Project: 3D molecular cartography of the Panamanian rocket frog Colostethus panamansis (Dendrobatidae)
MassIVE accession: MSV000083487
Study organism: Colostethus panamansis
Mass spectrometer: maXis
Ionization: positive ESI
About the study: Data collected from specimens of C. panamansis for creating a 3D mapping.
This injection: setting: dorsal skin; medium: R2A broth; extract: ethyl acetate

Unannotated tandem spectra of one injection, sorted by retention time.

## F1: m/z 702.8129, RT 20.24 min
mz = 158.965; h = 159
mz = 216.922; h = 38
mz = 226.951; h = 999
mz = 227.958; h = 54
mz = 362.923; h = 102
mz = 430.910; h = 58
mz = 699.489; h = 42

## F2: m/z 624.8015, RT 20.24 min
mz = 158.964; h = 124
mz = 216.923; h = 235
mz = 218.919; h = 46
mz = 226.951; h = 449
mz = 393.968; h = 53
mz = 415.976; h = 52
mz = 455.991; h = 67
mz = 540.002; h = 170
mz = 622.029; h = 999
mz = 623.031; h = 219

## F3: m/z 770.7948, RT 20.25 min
mz = 158.963; h = 168
mz = 226.951; h = 999
mz = 227.953; h = 52
mz = 228.953; h = 45
mz = 294.945; h = 71
mz = 362.926; h = 251
mz = 430.917; h = 137

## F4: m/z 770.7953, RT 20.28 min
mz = 158.964; h = 150
mz = 216.928; h = 35
mz = 226.951; h = 999
mz = 227.952; h = 37
mz = 294.937; h = 44
mz = 362.923; h = 266
mz = 430.913; h = 146
mz = 566.889; h = 35

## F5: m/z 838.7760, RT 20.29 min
mz = 158.962; h = 104
mz = 226.951; h = 999
mz = 227.951; h = 36
mz = 294.933; h = 150
mz = 362.927; h = 349
mz = 363.926; h = 51
mz = 430.912; h = 328
mz = 431.919; h = 34
mz = 498.903; h = 35
mz = 566.884; h = 46

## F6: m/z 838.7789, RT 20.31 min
mz = 158.964; h = 63
mz = 216.921; h = 49
mz = 226.952; h = 999
mz = 227.957; h = 41
mz = 294.934; h = 54
mz = 362.928; h = 390
mz = 420.888; h = 31
mz = 430.915; h = 291
mz = 498.904; h = 93
mz = 566.894; h = 54

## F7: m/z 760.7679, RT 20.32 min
mz = 158.963; h = 172
mz = 216.919; h = 470
mz = 218.922; h = 85
mz = 226.950; h = 999
mz = 227.953; h = 61
mz = 294.939; h = 177
mz = 352.896; h = 208
mz = 354.897; h = 84
mz = 362.924; h = 180
mz = 420.881; h = 258

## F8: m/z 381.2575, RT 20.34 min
mz = 112.076; h = 110
mz = 126.091; h = 147
mz = 225.158; h = 153
mz = 234.114; h = 289
mz = 236.129; h = 110
mz = 263.150; h = 100
mz = 279.170; h = 138
mz = 291.170; h = 707
mz = 292.172; h = 130
mz = 336.227; h = 999

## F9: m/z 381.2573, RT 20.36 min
mz = 112.076; h = 156
mz = 126.092; h = 188
mz = 206.117; h = 178
mz = 225.156; h = 165
mz = 234.112; h = 455
mz = 236.126; h = 217
mz = 279.169; h = 303
mz = 291.169; h = 999
mz = 336.226; h = 935
mz = 337.230; h = 200

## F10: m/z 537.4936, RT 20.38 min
mz = 140.064; h = 49
mz = 200.953; h = 58
mz = 216.923; h = 34
mz = 254.248; h = 80
mz = 281.294; h = 234
mz = 282.279; h = 999
mz = 283.283; h = 275
mz = 285.022; h = 43
mz = 299.307; h = 174
mz = 310.311; h = 52

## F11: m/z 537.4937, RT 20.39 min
mz = 132.987; h = 35
mz = 140.066; h = 78
mz = 216.921; h = 44
mz = 281.295; h = 139
mz = 282.277; h = 999
mz = 283.280; h = 379
mz = 299.302; h = 113
mz = 300.314; h = 32
mz = 310.312; h = 63

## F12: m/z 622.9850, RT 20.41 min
mz = 216.920; h = 174
mz = 290.917; h = 134
mz = 393.964; h = 294
mz = 413.966; h = 175
mz = 455.993; h = 201
mz = 457.985; h = 141
mz = 476.000; h = 347
mz = 477.976; h = 205
mz = 540.004; h = 999
mz = 558.021; h = 307

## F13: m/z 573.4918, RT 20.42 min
mz = 107.963; h = 999
mz = 164.122; h = 793
mz = 172.924; h = 743
mz = 253.074; h = 677
mz = 283.140; h = 686
mz = 311.026; h = 768
mz = 315.139; h = 842
mz = 325.121; h = 875
mz = 339.146; h = 718
mz = 393.072; h = 686

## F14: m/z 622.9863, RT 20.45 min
mz = 393.967; h = 227
mz = 413.971; h = 176
mz = 415.964; h = 98
mz = 455.982; h = 174
mz = 457.972; h = 77
mz = 475.995; h = 266
mz = 477.984; h = 354
mz = 540.003; h = 999
mz = 541.010; h = 157
mz = 558.016; h = 247

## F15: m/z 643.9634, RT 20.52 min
mz = 237.219; h = 618
mz = 251.714; h = 612
mz = 266.904; h = 837
mz = 273.094; h = 655
mz = 450.842; h = 693
mz = 454.932; h = 712
mz = 558.740; h = 668
mz = 564.419; h = 749
mz = 585.221; h = 699
mz = 621.976; h = 999

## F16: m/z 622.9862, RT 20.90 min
mz = 331.952; h = 123
mz = 351.958; h = 124
mz = 393.968; h = 247
mz = 413.978; h = 160
mz = 415.973; h = 174
mz = 455.987; h = 254
mz = 475.993; h = 222
mz = 477.990; h = 385
mz = 540.005; h = 999
mz = 558.014; h = 368

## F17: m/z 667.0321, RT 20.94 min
mz = 455.984; h = 33
mz = 540.000; h = 118
mz = 558.036; h = 30
mz = 622.028; h = 999
mz = 623.036; h = 155
mz = 624.030; h = 47

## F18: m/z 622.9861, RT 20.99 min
mz = 331.954; h = 115
mz = 393.970; h = 213
mz = 413.978; h = 152
mz = 415.972; h = 161
mz = 455.986; h = 219
mz = 475.991; h = 237
mz = 477.990; h = 407
mz = 540.006; h = 999
mz = 541.008; h = 117
mz = 558.016; h = 379
